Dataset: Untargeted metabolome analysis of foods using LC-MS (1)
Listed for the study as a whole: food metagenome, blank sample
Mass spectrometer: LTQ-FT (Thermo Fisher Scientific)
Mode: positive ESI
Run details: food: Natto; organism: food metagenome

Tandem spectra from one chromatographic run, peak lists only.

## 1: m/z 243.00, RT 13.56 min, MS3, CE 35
m/z:
215.159
INTENSITY:
100

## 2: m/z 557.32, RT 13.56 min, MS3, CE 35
m/z:
195.069, 226.026, 240.065, 241.170, 305.352, 323.263, 327.211, 328.321, 345.243, 346.387, 355.225, 363.380, 424.212, 425.416, 442.273, 452.265, 453.440, 460.248, 461.281, 470.391, 539.374, 540.469
INTENSITY:
6, 18, 11, 8, 19, 28, 12, 41, 44, 6, 24, 6, 18, 6, 18, 100, 7, 80, 6, 23, 77, 17

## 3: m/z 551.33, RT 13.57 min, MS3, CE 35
m/z:
323.339, 339.601, 355.303, 389.236, 406.427, 417.021, 434.113, 436.523, 437.406, 452.336, 454.294, 516.445, 523.445, 533.381, 534.357
INTENSITY:
15, 6, 5, 3, 7, 3, 4, 5, 6, 38, 12, 5, 100, 5, 9

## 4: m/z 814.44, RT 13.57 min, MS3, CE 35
m/z:
314.194, 393.327, 411.314, 500.126, 540.310, 620.443, 640.430, 651.036, 668.482, 686.418, 717.379, 779.504, 780.617, 796.363, 797.379
INTENSITY:
4, 3, 100, 4, 19, 9, 3, 8, 29, 9, 19, 5, 4, 35, 16

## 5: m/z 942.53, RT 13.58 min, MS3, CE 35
m/z:
367.358, 411.238, 425.334, 474.330, 477.453, 522.426, 539.387, 571.275, 620.394, 650.302, 668.439, 686.548, 699.731, 717.396, 752.011, 779.449, 796.380, 797.473, 814.605, 898.432, 924.527, 925.526
INTENSITY:
15, 29, 12, 10, 9, 9, 54, 8, 8, 9, 22, 8, 6, 100, 9, 20, 28, 15, 81, 9, 74, 69

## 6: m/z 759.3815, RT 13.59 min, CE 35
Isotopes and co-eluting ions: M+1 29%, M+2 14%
m/z:
513.373, 514.418, 531.352, 741.486, 742.437
INTENSITY:
23, 11, 100, 11, 18

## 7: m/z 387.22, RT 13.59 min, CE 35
m/z:
157.104, 169.155, 175.083, 196.937, 211.256, 212.906, 217.117, 228.216, 239.209, 256.241, 257.148, 265.712, 268.045, 274.235, 328.362, 351.366, 352.302, 369.236, 370.360, 377.845
INTENSITY:
9, 3, 4, 8, 13, 3, 85, 15, 8, 33, 5, 3, 5, 45, 5, 3, 6, 28, 100, 8

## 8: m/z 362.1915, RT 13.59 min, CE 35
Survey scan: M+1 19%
m/z:
215.126, 243.093, 343.414, 344.249
INTENSITY:
6, 83, 15, 100

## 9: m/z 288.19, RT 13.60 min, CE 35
m/z:
171.135, 175.135, 198.983, 229.137, 270.292, 271.215
INTENSITY:
5, 9, 100, 4, 7, 21

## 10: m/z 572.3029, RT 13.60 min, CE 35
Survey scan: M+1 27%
m/z:
331.195, 358.178, 359.202, 553.655, 554.388, 555.372
INTENSITY:
100, 9, 15, 7, 59, 9

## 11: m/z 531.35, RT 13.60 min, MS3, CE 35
m/z:
255.150, 496.402, 513.337, 514.336
INTENSITY:
5, 3, 100, 39

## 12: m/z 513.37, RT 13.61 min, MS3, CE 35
m/z:
158.131, 212.356, 214.221, 229.259, 242.157, 255.235, 272.210, 283.319, 285.508, 338.284, 356.358, 357.116, 385.406, 398.461, 399.502, 453.301, 454.308, 477.366, 479.417, 495.277, 496.321, 497.304
INTENSITY:
4, 34, 24, 5, 73, 59, 62, 9, 5, 11, 32, 24, 6, 5, 10, 19, 6, 35, 10, 62, 100, 11

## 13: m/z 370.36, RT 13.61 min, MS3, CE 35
m/z:
193.927, 196.173, 197.181, 211.247, 222.275, 239.094, 257.219, 324.248, 327.297
INTENSITY:
3, 10, 4, 100, 5, 46, 88, 4, 3

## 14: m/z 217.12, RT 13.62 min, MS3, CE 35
m/z:
70.003, 199.029
INTENSITY:
23, 100

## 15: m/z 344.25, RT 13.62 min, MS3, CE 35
m/z:
213.000, 231.083, 243.161, 326.245, 327.207
INTENSITY:
23, 32, 6, 100, 3

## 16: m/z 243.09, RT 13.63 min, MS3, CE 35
m/z:
85.968, 215.142, 226.065
INTENSITY:
3, 100, 4

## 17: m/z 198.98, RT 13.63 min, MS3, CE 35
m/z:
171.080
INTENSITY:
100

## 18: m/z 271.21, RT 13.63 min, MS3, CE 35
m/z:
112.138, 156.122, 158.107, 207.929, 224.967, 225.858, 228.148, 229.123, 253.089, 254.181
INTENSITY:
4, 13, 13, 4, 13, 3, 100, 4, 4, 21

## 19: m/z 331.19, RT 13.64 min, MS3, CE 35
m/z:
129.891, 146.978, 157.045, 184.943, 216.013, 227.224, 234.168, 244.158, 294.993, 296.166, 313.156, 314.252
INTENSITY:
23, 91, 7, 28, 11, 4, 74, 15, 9, 8, 100, 14

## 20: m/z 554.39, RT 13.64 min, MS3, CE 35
m/z:
196.080, 224.084, 234.120, 313.182, 331.263, 408.304, 426.364, 536.310, 537.278
INTENSITY:
6, 16, 4, 10, 100, 7, 3, 12, 9

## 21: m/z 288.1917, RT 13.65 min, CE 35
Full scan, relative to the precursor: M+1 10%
m/z:
171.084, 175.041, 199.060, 270.130, 271.283
INTENSITY:
4, 3, 100, 3, 7

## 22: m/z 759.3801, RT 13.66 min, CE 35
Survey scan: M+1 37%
m/z:
513.392, 514.450, 531.386, 741.483, 742.411
INTENSITY:
20, 7, 100, 12, 16

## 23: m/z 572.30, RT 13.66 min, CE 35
m/z:
313.157, 331.192, 358.270, 359.286, 536.353, 554.325, 555.397
INTENSITY:
3, 100, 7, 13, 6, 75, 13

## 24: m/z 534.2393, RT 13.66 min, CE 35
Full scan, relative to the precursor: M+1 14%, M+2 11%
m/z:
245.056, 346.198, 364.183, 387.135, 397.199, 415.142, 498.122, 516.208
INTENSITY:
7, 7, 8, 5, 3, 38, 5, 100

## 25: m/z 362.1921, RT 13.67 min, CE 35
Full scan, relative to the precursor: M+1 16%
m/z:
215.185, 243.071, 245.174, 272.150, 343.296, 344.198
INTENSITY:
6, 79, 5, 5, 17, 100

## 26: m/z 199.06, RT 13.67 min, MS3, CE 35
m/z:
170.988
INTENSITY:
100

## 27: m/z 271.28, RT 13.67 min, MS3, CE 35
m/z:
140.055, 153.855, 155.913, 210.073, 225.285, 227.660, 228.300, 235.741, 254.256
INTENSITY:
14, 14, 16, 6, 33, 10, 100, 4, 53

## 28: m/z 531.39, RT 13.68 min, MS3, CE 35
m/z:
255.139, 272.249, 513.328, 514.360
INTENSITY:
4, 3, 100, 37

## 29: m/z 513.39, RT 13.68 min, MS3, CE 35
m/z:
166.054, 175.263, 195.058, 212.112, 214.182, 227.339, 242.107, 254.607, 255.271, 272.318, 323.959, 339.178, 357.182, 403.365, 448.085, 453.312, 454.301, 468.261, 479.234, 485.582, 495.434, 496.396
INTENSITY:
11, 9, 7, 31, 22, 7, 69, 30, 36, 67, 6, 19, 46, 21, 8, 61, 20, 7, 17, 9, 96, 100

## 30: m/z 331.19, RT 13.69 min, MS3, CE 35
m/z:
129.959, 146.979, 156.890, 185.083, 216.094, 234.055, 244.114, 295.203, 296.206, 313.136, 314.279
INTENSITY:
17, 100, 4, 41, 9, 77, 24, 10, 4, 66, 22

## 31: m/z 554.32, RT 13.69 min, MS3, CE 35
m/z:
196.244, 217.059, 224.068, 234.186, 244.077, 307.452, 313.353, 331.200, 345.564, 352.272, 408.180, 522.354, 536.476, 537.524
INTENSITY:
7, 7, 18, 6, 3, 7, 14, 100, 5, 10, 4, 4, 18, 20

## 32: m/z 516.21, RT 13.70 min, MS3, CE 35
m/z:
213.166, 231.086, 245.054, 286.148, 310.194, 328.099, 346.171, 385.205, 387.215, 415.303, 480.166, 481.350, 498.261, 499.264
INTENSITY:
14, 7, 6, 3, 3, 30, 100, 3, 4, 4, 6, 13, 48, 6

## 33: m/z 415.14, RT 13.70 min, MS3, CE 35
m/z:
143.140, 170.876, 185.210, 245.103, 281.973, 282.843, 286.152, 302.082, 328.365, 340.309, 352.412, 369.189, 387.271, 397.111
INTENSITY:
4, 4, 3, 100, 8, 5, 23, 34, 4, 3, 11, 26, 73, 62

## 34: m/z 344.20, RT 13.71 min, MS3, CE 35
m/z:
213.043, 231.074, 243.151, 326.224
INTENSITY:
23, 31, 6, 100

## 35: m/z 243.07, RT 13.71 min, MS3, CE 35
m/z:
215.105
INTENSITY:
100

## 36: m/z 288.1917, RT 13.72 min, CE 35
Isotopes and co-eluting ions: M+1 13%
m/z:
171.124, 198.957, 271.204
INTENSITY:
5, 100, 5

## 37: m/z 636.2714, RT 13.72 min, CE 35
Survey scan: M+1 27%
m/z:
270.795, 318.106, 324.901, 343.108, 389.451, 448.421, 486.364, 487.032, 489.348, 490.155, 504.665, 506.437, 582.496, 583.368, 599.216, 600.214, 601.376, 602.091, 617.406, 618.430, 619.501, 626.706
INTENSITY:
4, 5, 100, 7, 3, 8, 5, 54, 4, 5, 12, 10, 6, 16, 4, 4, 7, 6, 14, 30, 10, 4

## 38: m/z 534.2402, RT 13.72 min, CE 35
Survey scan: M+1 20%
m/z:
245.078, 346.192, 364.253, 387.129, 397.173, 415.120, 498.278, 516.226
INTENSITY:
7, 7, 6, 5, 3, 36, 4, 100

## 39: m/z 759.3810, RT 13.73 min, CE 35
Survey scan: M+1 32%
m/z:
513.362, 514.439, 531.338, 628.246, 741.464, 742.444
INTENSITY:
20, 8, 100, 3, 11, 20

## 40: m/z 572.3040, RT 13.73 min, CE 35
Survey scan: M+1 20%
m/z:
331.254, 358.314, 359.201, 553.481, 554.366, 555.228, 563.256
INTENSITY:
100, 5, 8, 6, 72, 10, 3

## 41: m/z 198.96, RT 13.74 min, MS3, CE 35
m/z:
170.996
INTENSITY:
100

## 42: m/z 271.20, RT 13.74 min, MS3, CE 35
m/z:
111.993, 115.003, 156.131, 158.032, 225.257, 226.343, 228.197, 229.143, 254.223
INTENSITY:
3, 4, 4, 16, 25, 6, 100, 4, 13

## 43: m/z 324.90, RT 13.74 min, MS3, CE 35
m/z:
163.079, 253.147, 306.117, 307.233
INTENSITY:
61, 77, 54, 100

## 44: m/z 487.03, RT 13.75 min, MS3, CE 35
m/z:
181.820, 316.497, 325.137, 450.761, 477.135
INTENSITY:
44, 24, 100, 27, 26

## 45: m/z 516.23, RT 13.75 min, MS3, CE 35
m/z:
213.158, 230.981, 245.004, 286.271, 310.367, 328.054, 346.209, 370.432, 387.276, 403.383, 480.949, 488.281, 498.183, 499.283
INTENSITY:
13, 10, 6, 6, 4, 30, 100, 3, 6, 3, 17, 5, 47, 3

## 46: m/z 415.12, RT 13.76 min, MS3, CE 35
m/z:
170.968, 199.056, 229.319, 245.056, 268.286, 281.936, 286.240, 300.233, 302.206, 352.227, 369.131, 370.262, 387.227, 397.227, 398.311
INTENSITY:
10, 4, 6, 100, 3, 5, 14, 3, 12, 6, 12, 7, 69, 99, 8

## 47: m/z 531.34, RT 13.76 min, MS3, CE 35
m/z:
255.249, 513.385, 514.449
INTENSITY:
4, 100, 32

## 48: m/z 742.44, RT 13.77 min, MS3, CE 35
m/z:
255.170, 256.152, 308.573, 323.958, 357.038, 368.231, 386.360, 459.561, 470.168, 514.070, 514.788, 531.525, 595.493, 609.454, 610.898, 611.544, 612.255, 613.478, 643.462, 645.311, 724.546, 725.528
INTENSITY:
21, 8, 8, 10, 7, 26, 13, 10, 9, 36, 31, 22, 15, 9, 52, 60, 10, 22, 18, 24, 35, 100

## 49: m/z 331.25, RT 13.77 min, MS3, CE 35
m/z:
130.024, 146.970, 156.957, 184.955, 234.167, 244.149, 295.264, 296.334, 313.226, 314.091
INTENSITY:
20, 100, 3, 26, 96, 26, 8, 7, 90, 22

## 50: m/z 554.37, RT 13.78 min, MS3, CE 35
m/z:
196.138, 224.117, 233.993, 313.235, 331.269, 352.452, 408.279, 537.223
INTENSITY:
5, 10, 7, 6, 100, 3, 4, 14

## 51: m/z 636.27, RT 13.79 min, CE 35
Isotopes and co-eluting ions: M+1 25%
m/z:
270.970, 288.884, 324.894, 342.875, 448.396, 486.340, 486.976, 504.796, 521.273, 583.392, 600.335, 617.188, 618.396, 619.262, 626.503
INTENSITY:
5, 7, 100, 7, 6, 6, 54, 10, 4, 7, 3, 11, 20, 6, 5

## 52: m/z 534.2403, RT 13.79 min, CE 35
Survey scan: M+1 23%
m/z:
245.075, 346.155, 364.251, 387.219, 397.203, 415.193, 498.304, 516.194, 524.507
INTENSITY:
5, 5, 6, 3, 4, 35, 4, 100, 5

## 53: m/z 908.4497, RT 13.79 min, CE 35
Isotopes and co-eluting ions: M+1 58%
m/z:
332.140, 337.383, 355.084, 419.377, 437.266, 472.274, 536.396, 646.288, 765.463, 803.435, 872.605, 890.420, 891.569
INTENSITY:
4, 4, 3, 8, 100, 5, 7, 5, 4, 18, 10, 47, 3

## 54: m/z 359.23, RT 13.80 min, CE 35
m/z:
129.102, 130.040, 147.036, 161.135, 171.097, 175.055, 198.956, 211.151, 213.092, 246.170, 260.060, 270.089, 315.307, 324.298, 336.830, 339.221, 340.173, 341.162, 342.225, 346.908, 350.024, 351.000
INTENSITY:
9, 10, 59, 14, 24, 8, 100, 7, 8, 14, 5, 76, 6, 5, 10, 4, 16, 52, 23, 4, 13, 6

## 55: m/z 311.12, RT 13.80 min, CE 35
m/z:
293.113, 294.149, 298.820, 302.041
INTENSITY:
100, 3, 3, 12

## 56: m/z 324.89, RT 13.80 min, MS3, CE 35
m/z:
80.388, 109.783, 163.114, 204.836, 306.805
INTENSITY:
25, 44, 100, 10, 13

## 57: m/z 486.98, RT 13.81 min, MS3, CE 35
m/z:
162.765, 197.745, 253.121, 288.378, 318.040, 324.958, 358.067, 425.316, 468.555
INTENSITY:
38, 7, 13, 10, 16, 100, 69, 30, 17

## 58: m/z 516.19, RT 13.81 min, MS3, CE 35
m/z:
213.052, 231.022, 245.183, 286.252, 310.646, 328.100, 329.110, 346.274, 383.143, 387.397, 453.999, 469.271, 472.430, 480.271, 481.380, 497.608, 498.241, 499.315
INTENSITY:
12, 5, 13, 5, 4, 25, 4, 100, 3, 3, 5, 3, 3, 6, 18, 4, 34, 6

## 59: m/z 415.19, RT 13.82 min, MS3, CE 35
m/z:
143.361, 170.931, 185.011, 210.460, 229.090, 245.148, 286.186, 302.066, 340.173, 351.422, 369.250, 370.317, 387.192, 397.276
INTENSITY:
5, 13, 9, 4, 6, 72, 20, 19, 4, 5, 23, 7, 100, 76

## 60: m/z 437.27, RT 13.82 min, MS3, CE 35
m/z:
138.120, 225.213, 243.163, 332.328, 340.459, 350.355, 419.384
INTENSITY:
4, 99, 100, 24, 12, 10, 95

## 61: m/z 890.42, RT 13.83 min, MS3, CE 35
m/z:
340.468, 355.112, 391.504, 419.458, 426.315, 436.234, 437.343, 464.482, 491.293, 522.398, 551.345, 611.645, 757.539, 758.271, 785.508, 830.637, 862.605, 872.537
INTENSITY:
7, 5, 12, 22, 13, 6, 47, 19, 4, 5, 15, 11, 4, 10, 9, 9, 4, 100

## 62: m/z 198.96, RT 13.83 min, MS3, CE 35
m/z:
170.994
INTENSITY:
100

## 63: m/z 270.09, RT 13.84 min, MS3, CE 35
m/z:
199.129, 225.009, 242.040, 253.302
INTENSITY:
100, 28, 8, 11
